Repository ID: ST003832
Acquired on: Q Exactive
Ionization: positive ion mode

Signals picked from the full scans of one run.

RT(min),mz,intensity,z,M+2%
18.54,466.841,2.8e5,-,-
18.54,413.265,2.6e5,-,-
18.54,876.275,2.4e5,-,-
18.54,762.764,2.3e5,-,-
18.54,961.729,2.3e5,-,-
18.54,815.746,2.2e5,-,-
18.54,835.756,2.1e5,-,-
18.54,497.856,2.1e5,-,-
18.54,275.032,2.0e5,-,-
18.54,739.311,1.9e5,-,-
18.54,918.267,1.9e5,-,-
18.54,741.284,1.9e5,-,-
18.54,213.110,1.9e5,-,-
18.54,823.293,1.6e5,-,-
18.54,125.071,1.6e5,-,-
18.54,212.033,1.6e5,-,-
18.54,949.267,1.5e5,-,-
18.54,789.819,1.5e5,-,-
18.54,759.321,1.5e5,-,-
18.54,435.855,1.5e5,-,-
18.54,147.168,1.3e5,-,-
18.54,85.219,8.1e4,-,-
18.56,687.800,4.6e5,-,-
18.56,678.769,4.4e5,-,-
18.56,527.887,3.6e5,-,-
18.56,709.782,3.2e5,-,-
18.56,235.014,2.6e5,-,-
18.56,896.286,2.3e5,-,-
18.56,616.813,2.0e5,-,-
18.56,666.321,1.9e5,-,-
18.56,250.949,1.7e5,-,-
18.56,602.349,1.2e5,-,-
18.56,340.714,9.7e4,-,-
18.59,404.886,3.7e5,-,-
18.59,711.754,3.5e5,-,-
18.59,970.747,2.8e5,-,-
18.59,340.860,2.7e5,-,-
18.59,168.938,2.7e5,-,-
18.59,593.806,2.7e5,-,-
18.59,770.311,2.3e5,-,-
18.59,761.794,2.2e5,-,-
18.59,908.745,2.2e5,-,-
18.59,793.765,2.1e5,-,-
18.59,721.777,2.0e5,-,-
18.59,382.904,1.6e5,-,-
18.59,844.728,1.5e5,-,-
18.59,635.320,1.0e5,-,-
18.59,80.085,9.3e4,-,-
18.61,667.793,3.8e5,-,-
18.61,320.904,3.2e5,-,-
18.61,862.810,3.1e5,-,-
18.61,991.760,2.9e5,-,-
18.61,708.311,1.7e5,-,-
18.61,700.796,1.4e5,-,-
18.61,169.004,1.4e5,-,-
18.61,697.821,1.4e5,-,-
18.61,226.936,1.1e5,-,-
18.63,466.856,1.8e5,-,-
18.63,532.833,9.5e4,-,-
18.63,773.754,8.2e4,-,-
18.66,274.791,1.5e5,-,-
18.68,84.963,2.9e5,-,-
18.68,169.004,1.2e5,-,-
18.68,90.091,9.4e4,-,-
18.68,88.112,5.4e4,-,-
18.71,128.937,2.8e5,-,-
18.71,274.890,1.4e5,-,-
18.71,357.908,7.5e4,-,-
18.71,103.955,5.9e4,-,-
18.71,90.055,5.9e4,-,-
18.73,129.139,2.7e5,-,-
18.73,186.944,1.8e5,-,-
18.73,168.939,1.6e5,-,-
18.73,128.968,1.3e5,-,-
18.73,292.908,1.1e5,-,-
18.73,115.050,7.0e4,-,-
18.76,286.928,1.3e5,-,-
18.76,74.060,1.1e5,-,-
18.76,290.268,7.0e4,-,-
18.78,158.154,9.2e4,-,-
18.78,202.921,6.8e4,-,-
18.80,224.128,1.3e5,-,-
18.80,168.940,1.2e5,-,-
18.80,202.180,7.3e4,-,-
18.80,184.889,5.6e4,-,-
18.80,378.879,5.2e4,-,-
18.83,83.060,1.5e5,-,-
18.83,75.055,7.6e4,-,-
18.83,175.090,4.2e4,-,-
18.85,72.081,3.5e5,-,-
18.85,484.895,9.4e4,-,-
18.88,78.956,2.6e5,-,-
18.88,140.972,1.9e5,-,-
18.88,180.964,1.9e5,-,-
18.88,290.853,4.7e4,-,-
18.88,268.893,3.6e4,-,-
18.88,189.196,3.5e4,-,-
18.90,199.181,9.3e4,-,-
18.90,922.750,4.1e4,-,-
18.93,480.856,1.6e5,-,-
18.93,136.062,9.8e4,-,-
18.93,670.803,8.4e4,-,-
18.93,692.784,6.9e4,-,-
18.93,194.118,6.3e4,-,-
18.93,420.332,6.2e4,-,-
18.93,393.290,5.2e4,-,-
18.93,838.766,4.8e4,-,-
18.93,230.140,4.8e4,-,-
18.93,144.066,4.5e4,-,-
18.93,291.887,4.3e4,-,-
18.93,228.232,3.8e4,-,-
18.95,502.839,1.1e5,-,-
18.95,652.767,6.8e4,-,-
18.95,74.096,5.9e4,-,-
18.95,780.713,4.1e4,-,-
18.98,462.820,2.8e5,-,-
18.98,418.856,2.0e5,-,-
18.98,440.838,1.7e5,-,-
18.98,502.813,1.6e5,-,-
18.98,568.784,1.6e5,-,-
18.98,292.882,9.5e4,-,-
18.98,546.803,9.2e4,-,-
18.98,170.096,8.9e4,-,-
18.98,330.876,8.9e4,-,-
18.98,608.777,8.3e4,-,-
18.98,674.746,8.1e4,-,-
18.98,648.820,7.8e4,-,-
18.98,630.784,7.7e4,-,-
18.98,714.766,6.5e4,-,-
18.98,436.841,6.2e4,-,-
18.98,736.748,4.2e4,-,-
18.98,820.731,4.2e4,-,-
18.98,754.783,3.8e4,-,-
18.98,798.749,3.6e4,-,-
19.00,334.874,4.4e5,-,-
19.00,224.912,2.4e5,-,-
19.00,268.902,1.6e5,-,-
19.00,396.874,1.2e5,-,-
19.00,542.858,1.2e5,-,-
19.00,586.821,9.7e4,-,-
19.00,524.821,9.7e4,-,-
19.00,144.934,9.6e4,-,-
19.00,608.803,9.2e4,-,-
19.00,564.839,8.6e4,-,-
19.00,732.802,7.6e4,-,-
19.00,144.881,4.9e4,-,-
19.00,144.919,3.6e4,-,-
19.00,165.114,3.6e4,-,-
19.03,312.892,2.3e5,-,-
19.03,228.910,1.2e5,-,-
19.03,584.758,9.7e4,-,-
19.03,329.005,8.8e4,-,-
19.03,518.787,8.6e4,-,-
19.03,518.812,8.5e4,-,-
19.03,602.795,6.5e4,-,-
19.03,664.794,6.5e4,-,-
19.03,624.775,6.4e4,-,-
19.03,646.758,5.6e4,-,-
19.03,562.777,5.3e4,-,-
19.03,708.757,5.0e4,-,-
19.03,540.795,4.8e4,-,-
19.03,624.750,4.4e4,-,-
19.03,690.721,4.3e4,-,-
19.03,730.742,3.8e4,-,-
19.03,770.757,3.6e4,-,-
19.03,668.741,3.6e4,-,-
19.06,372.829,3.4e5,-,-
19.06,350.847,2.6e5,-,-
19.06,412.822,2.3e5,-,-
19.06,478.794,1.9e5,-,-
19.06,308.856,1.1e5,-,-
19.06,434.830,1.0e5,-,-
19.06,496.830,9.6e4,-,-
19.06,456.812,9.3e4,-,-
19.06,412.848,8.0e4,-,-
19.06,686.776,7.0e4,-,-
19.06,558.830,6.9e4,-,-
19.06,580.813,6.3e4,-,-
19.06,600.731,5.9e4,-,-
19.06,702.749,5.2e4,-,-
19.06,374.827,4.9e4,-,-
19.06,144.973,4.6e4,-,-
19.06,414.820,4.4e4,-,-
19.06,640.750,4.3e4,-,-
19.06,596.787,4.0e4,-,-
19.06,662.732,4.0e4,-,-
19.06,196.938,3.9e4,-,-
19.06,284.876,3.7e4,-,-
19.06,746.715,3.6e4,-,-
19.06,684.714,3.5e4,-,-
19.08,494.768,1.5e5,-,-
19.08,328.865,1.2e5,-,-
19.08,144.922,9.9e4,-,-
19.08,240.886,6.5e4,-,-
19.08,534.761,5.6e4,-,-
19.08,156.946,4.6e4,-,-
19.08,243.980,4.0e4,-,-
19.08,618.768,3.9e4,-,-
19.08,202.918,3.6e4,-,-
19.08,594.724,3.6e4,-,-
19.08,556.767,3.5e4,-,-
19.11,388.803,2.3e5,-,-
19.11,428.796,1.5e5,-,-
19.11,512.805,9.0e4,-,-
19.11,244.883,8.9e4,-,-
19.11,450.804,8.5e4,-,-
19.11,160.893,6.5e4,-,-
19.11,472.786,6.2e4,-,-
19.11,534.786,5.8e4,-,-
19.11,550.760,4.4e4,-,-
19.11,718.723,4.3e4,-,-
19.11,616.705,4.1e4,-,-
19.11,550.735,4.1e4,-,-
19.11,678.705,3.9e4,-,-
19.11,634.741,3.6e4,-,-
19.13,322.832,4.4e5,-,-
19.13,366.821,1.7e5,-,-
19.13,324.830,1.1e5,-,-
19.13,510.742,1.1e5,-,-
19.13,444.770,1.0e5,-,-
19.13,428.821,7.8e4,-,-
19.13,574.805,5.8e4,-,-
19.13,612.760,5.7e4,-,-
19.13,146.932,5.7e4,-,-
19.13,390.801,4.3e4,-,-
19.13,632.680,4.1e4,-,-
19.13,696.742,3.9e4,-,-
19.16,80.954,1.3e5,-,-
19.16,160.894,7.9e4,-,-
19.16,526.716,7.5e4,-,-
19.16,528.779,6.9e4,-,-
19.16,466.778,6.7e4,-,-
19.16,488.760,5.4e4,-,-
19.16,672.697,4.4e4,-,-
19.16,406.775,4.1e4,-,-
19.16,712.716,4.0e4,-,-
19.16,650.716,3.9e4,-,-
19.18,404.777,1.4e5,-,-
19.18,344.839,1.3e5,-,-
19.18,460.744,7.2e4,-,-
19.18,590.779,6.9e4,-,-
19.18,504.734,5.9e4,-,-
19.18,164.898,5.9e4,-,-
19.18,384.793,5.3e4,-,-
19.18,750.671,4.8e4,-,-
19.18,566.733,4.6e4,-,-
19.18,101.071,4.3e4,-,-
19.21,338.805,3.1e5,-,-
19.21,260.857,2.8e5,-,-
19.21,382.795,1.9e5,-,-
19.21,444.796,1.1e5,-,-
19.21,327.008,9.3e4,-,-
19.21,340.803,9.0e4,-,-
19.21,542.690,6.8e4,-,-
19.21,628.734,6.7e4,-,-
19.21,160.908,6.7e4,-,-
19.21,322.857,5.7e4,-,-
19.21,728.690,4.4e4,-,-
19.21,604.690,3.7e4,-,-
19.21,850.626,3.6e4,-,-
19.24,606.753,8.2e4,-,-
19.24,644.708,7.4e4,-,-
19.24,262.855,5.6e4,-,-
19.24,766.644,5.3e4,-,-
19.24,362.811,4.8e4,-,-
19.24,429.240,4.7e4,-,-
19.24,666.690,4.4e4,-,-
19.24,422.749,4.3e4,-,-
19.24,446.794,3.6e4,-,-
19.26,360.813,1.6e5,-,-
19.26,420.751,1.4e5,-,-
19.26,138.920,1.2e5,-,-
19.26,278.829,8.1e4,-,-
19.26,356.778,7.8e4,-,-
19.26,544.753,7.5e4,-,-
19.26,400.767,5.7e4,-,-
19.26,476.718,5.1e4,-,-
19.26,163.133,4.9e4,-,-
19.26,176.883,4.8e4,-,-
19.26,111.055,4.7e4,-,-
19.26,176.882,4.5e4,-,-
19.26,462.768,4.4e4,-,-
19.26,160.955,3.7e4,-,-
19.29,354.779,2.2e5,-,-
19.29,398.769,1.5e5,-,-
19.29,436.725,7.4e4,-,-
19.29,370.753,7.3e4,-,-
19.29,482.752,6.7e4,-,-
19.29,558.663,5.2e4,-,-
19.29,520.709,5.2e4,-,-
19.29,213.160,4.9e4,-,-
19.29,522.771,3.9e4,-,-
19.31,314.787,3.6e5,-,-
19.31,276.831,2.7e5,-,-
19.31,232.842,2.5e5,-,-
19.31,376.787,1.4e5,-,-
19.31,180.872,1.4e5,-,-
19.31,316.785,1.2e5,-,-
19.31,460.770,1.2e5,-,-
19.31,234.840,7.9e4,-,-
19.31,560.726,7.9e4,-,-
19.31,660.682,6.5e4,-,-
19.31,338.831,6.0e4,-,-
19.31,476.744,5.5e4,-,-
19.31,782.619,5.1e4,-,-
19.31,378.785,5.0e4,-,-
19.31,624.724,3.8e4,-,-
19.31,598.682,3.7e4,-,-
19.31,662.680,3.6e4,-,-
19.31,746.663,3.6e4,1,-
19.31,416.741,3.5e4,-,-
19.34,172.919,4.7e4,-,-
19.34,760.636,4.5e4,-,-
19.34,582.708,4.5e4,-,-
19.34,638.699,4.1e4,-,-
19.34,576.700,3.8e4,-,-
19.39,414.743,7.9e4,-,-
19.39,622.726,7.9e4,-,-
19.39,682.662,4.2e4,-,-
19.42,438.723,3.9e4,-,-
19.44,250.051,3.2e5,1,-
19.44,744.664,5.8e4,-,-
19.44,203.223,3.8e4,-,-
19.47,498.726,5.7e4,-,-
19.57,172.133,1.4e5,-,-
19.60,244.190,5.6e4,-,-
19.73,164.067,1.5e5,-,-
19.75,228.196,1.2e5,-,-
19.75,388.803,8.0e4,-,-
19.78,428.796,4.6e4,-,-
19.78,510.742,4.3e4,-,-
19.78,258.884,3.6e4,-,-
19.81,306.858,1.5e5,-,-
19.81,372.829,7.5e4,-,-
19.81,350.848,5.2e4,-,-
19.81,119.040,4.0e4,-,-
19.83,494.768,4.3e4,-,-
19.86,123.040,1.5e5,-,-
19.86,143.040,1.4e5,-,-
19.86,276.195,1.4e5,1,-
19.86,104.071,7.1e4,-,-
19.86,195.123,5.9e4,-,-
19.86,194.085,4.8e4,-,-
19.86,161.050,4.1e4,-,-
19.86,412.822,3.9e4,-,-
19.88,72.081,4.1e5,1,-
19.88,184.920,1.9e5,-,-
19.88,239.139,1.3e5,-,-
19.88,139.018,4.2e4,-,-
19.88,200.863,4.2e4,-,-
19.91,214.091,6.0e4,-,-
19.91,242.910,4.5e4,-,-
19.93,197.017,7.3e4,-,-
19.93,202.918,6.3e4,-,-
19.93,240.855,3.6e4,-,-
